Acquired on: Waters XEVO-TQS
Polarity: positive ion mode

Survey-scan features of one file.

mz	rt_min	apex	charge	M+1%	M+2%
216.835	0.32	3.6e6	-	-	-
228.358	0.47	4.0e6	-	-	-
202.558	0.47	3.9e6	-	-	-
203.582	0.53	3.9e6	-	-	-
155.246	0.63	4.0e6	-	-	-
144.042	0.69	4.5e6	-	-	-
217.027	0.69	4.5e6	-	-	-
368.940	0.74	4.4e6	-	-	-
166.066	0.79	4.6e6	-	-	-
181.495	0.79	4.0e6	-	-	-
185.208	0.84	4.8e6	-	-	-
332.899	0.84	4.4e6	-	-	-
336.932	1.11	3.7e6	-	-	-
155.694	1.16	4.5e6	-	-	-
337.060	1.16	3.7e6	-	-	-
174.517	1.16	3.2e6	-	-	-
144.170	1.16	3.1e6	-	-	-
163.633	1.21	3.6e6	-	-	-
173.300	1.27	4.5e6	-	-	-
155.758	1.27	4.4e6	-	-	-
164.273	1.27	4.4e6	-	-	-
142.826	1.27	4.1e6	-	-	-
147.308	1.27	3.8e6	-	-	-
181.623	1.27	3.4e6	-	-	-
234.824	1.32	4.9e6	-	-	-
155.951	1.32	4.9e6	-	-	-
159.088	1.32	4.0e6	-	-	-
233.416	1.32	3.7e6	-	-	-
309.981	1.37	4.8e6	-	-	-
203.774	1.37	4.7e6	-	-	-
310.045	1.37	4.4e6	-	-	-
185.016	1.37	4.3e6	-	-	-
204.095	1.37	4.2e6	-	-	-
310.109	1.37	4.2e6	-	-	-
143.146	1.37	3.8e6	-	-	-
201.470	1.37	3.8e6	-	-	-
216.899	1.37	3.8e6	-	-	-
138.536	1.42	4.7e6	-	-	-
203.838	1.48	4.6e6	-	-	-
158.768	1.48	4.5e6	-	-	-
